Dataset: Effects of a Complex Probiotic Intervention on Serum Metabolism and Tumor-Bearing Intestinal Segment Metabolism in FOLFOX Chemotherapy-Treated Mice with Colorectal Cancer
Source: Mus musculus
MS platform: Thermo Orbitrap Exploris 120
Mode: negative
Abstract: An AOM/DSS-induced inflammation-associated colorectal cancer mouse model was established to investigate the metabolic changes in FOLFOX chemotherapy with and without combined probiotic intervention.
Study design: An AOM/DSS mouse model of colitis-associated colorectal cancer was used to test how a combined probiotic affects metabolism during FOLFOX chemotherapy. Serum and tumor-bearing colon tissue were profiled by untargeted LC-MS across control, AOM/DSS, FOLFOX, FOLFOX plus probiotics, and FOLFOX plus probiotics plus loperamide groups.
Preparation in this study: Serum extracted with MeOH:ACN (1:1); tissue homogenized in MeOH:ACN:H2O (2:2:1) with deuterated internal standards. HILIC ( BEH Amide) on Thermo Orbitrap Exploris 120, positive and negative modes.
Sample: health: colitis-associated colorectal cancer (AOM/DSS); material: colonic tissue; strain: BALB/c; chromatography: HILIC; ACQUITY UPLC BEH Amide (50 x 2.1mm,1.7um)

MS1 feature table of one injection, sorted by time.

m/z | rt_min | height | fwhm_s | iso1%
425.245 | 1.07 | 4.0e5 | 5 | -
737.534 | 1.07 | 3.8e5 | 4 | 37
413.244 | 1.07 | 3.0e5 | 4 | -
768.529 | 1.07 | 2.6e5 | 5 | -
842.543 | 1.07 | 2.5e5 | 6 | -
840.530 | 1.07 | 2.5e5 | 7 | 48
146.866 | 1.07 | 2.5e5 | 7 | -
790.537 | 1.07 | 2.3e5 | 4 | -
144.869 | 1.07 | 2.2e5 | 6 | -
724.524 | 1.07 | 1.7e5 | 12 | -
126.987 | 1.07 | 1.5e5 | 5 | -
772.526 | 1.08 | 1.8e5 | 16 | 53
770.528 | 1.08 | 1.6e5 | 6 | -
130.957 | 1.08 | 1.4e5 | 3 | -
245.066 | 1.10 | 3.9e5 | 10 | -
1048.018 | 1.10 | 3.3e5 | 6 | 92
595.495 | 1.10 | 2.1e5 | 3 | -
329.482 | 1.10 | 2.0e5 | 6 | -
110.024 | 1.10 | 2.0e5 | 13 | -
623.993 | 1.10 | 1.9e5 | 7 | -
785.667 | 1.10 | 1.8e5 | 5 | -
596.494 | 1.10 | 1.4e5 | 3 | -
328.077 | 1.10 | 1.4e5 | 6 | -
523.107 | 1.10 | 1.3e5 | 3 | -
838.003 | 1.12 | 1.1e6 | 7 | 35
1052.012 | 1.12 | 6.7e5 | 14 | 73
694.664 | 1.12 | 5.8e5 | 6 | -
693.333 | 1.12 | 4.7e5 | 5 | -
1053.345 | 1.12 | 4.3e5 | 13 | -
696.662 | 1.12 | 4.3e5 | 6 | -
1050.682 | 1.12 | 4.1e5 | 13 | 131
980.010 | 1.12 | 3.9e5 | 13 | 45
874.003 | 1.12 | 3.4e5 | 3 | -
97.965 | 1.12 | 3.0e5 | 5 | -
144.969 | 1.12 | 2.9e5 | 9 | -
356.981 | 1.12 | 2.6e5 | 6 | -
872.672 | 1.12 | 2.5e5 | 7 | -
840.666 | 1.12 | 2.5e5 | 14 | -
355.983 | 1.12 | 2.5e5 | 8 | -
676.330 | 1.12 | 2.5e5 | 5 | -
948.004 | 1.12 | 2.4e5 | 8 | -
328.482 | 1.12 | 2.3e5 | 5 | -
1103.017 | 1.12 | 2.3e5 | 4 | -
803.333 | 1.12 | 2.3e5 | 5 | -
621.997 | 1.12 | 2.2e5 | 5 | -
918.504 | 1.12 | 2.2e5 | 9 | -
499.654 | 1.12 | 2.2e5 | 9 | -
1014.681 | 1.12 | 2.2e5 | 7 | -
497.657 | 1.12 | 2.0e5 | 5 | -
692.002 | 1.12 | 1.8e5 | 5 | -
1062.026 | 1.12 | 1.7e5 | 5 | -
301.981 | 1.12 | 1.7e5 | 5 | -
517.988 | 1.12 | 1.6e5 | 4 | -
1047.021 | 1.12 | 1.5e5 | 3 | -
357.980 | 1.12 | 1.5e5 | 6 | -
782.338 | 1.12 | 1.5e5 | 5 | -
998.014 | 1.12 | 1.4e5 | 4 | 94
946.674 | 1.12 | 1.4e5 | 5 | 197
460.990 | 1.12 | 1.3e5 | 4 | -
142.972 | 1.13 | 7.9e5 | 7 | -
70.946 | 1.13 | 7.3e5 | 15 | -
195.975 | 1.13 | 7.2e5 | 6 | -
836.006 | 1.13 | 7.2e5 | 7 | 83
193.978 | 1.13 | 6.3e5 | 5 | -
72.943 | 1.13 | 5.2e5 | 9 | -
695.996 | 1.13 | 5.1e5 | 6 | -
87.972 | 1.13 | 5.0e5 | 5 | -
836.672 | 1.13 | 4.9e5 | 11 | 121
785.000 | 1.13 | 4.9e5 | 4 | 31
197.972 | 1.13 | 3.6e5 | 9 | -
874.671 | 1.13 | 3.5e5 | 6 | -
783.003 | 1.13 | 3.4e5 | 7 | 58
1016.012 | 1.13 | 3.1e5 | 13 | -
784.335 | 1.13 | 2.7e5 | 13 | -
835.007 | 1.13 | 2.6e5 | 5 | 106
498.323 | 1.13 | 2.5e5 | 7 | -
945.342 | 1.13 | 2.2e5 | 7 | -
1055.008 | 1.13 | 2.2e5 | 7 | 74
942.013 | 1.13 | 2.2e5 | 14 | 101
551.991 | 1.13 | 2.1e5 | 3 | -
1035.013 | 1.13 | 2.0e5 | 9 | -
409.984 | 1.13 | 1.9e5 | 5 | -
1048.685 | 1.13 | 1.9e5 | 4 | 161
800.006 | 1.13 | 1.8e5 | 4 | -
730.001 | 1.13 | 1.8e5 | 6 | -
597.492 | 1.13 | 1.8e5 | 3 | -
640.995 | 1.13 | 1.8e5 | 3 | -
765.337 | 1.13 | 1.7e5 | 7 | -
929.005 | 1.13 | 1.7e5 | 3 | -
552.657 | 1.13 | 1.6e5 | 6 | -
1053.677 | 1.13 | 1.6e5 | 7 | 304
983.342 | 1.13 | 1.5e5 | 4 | -
659.995 | 1.13 | 1.5e5 | 6 | -
876.001 | 1.13 | 1.5e5 | 7 | -
839.501 | 1.13 | 1.5e5 | 4 | -
606.327 | 1.13 | 1.4e5 | 3 | -
496.991 | 1.13 | 1.4e5 | 4 | -
125.946 | 1.13 | 1.4e5 | 5 | -
123.949 | 1.13 | 1.4e5 | 3 | -
1031.686 | 1.13 | 1.4e5 | 5 | -
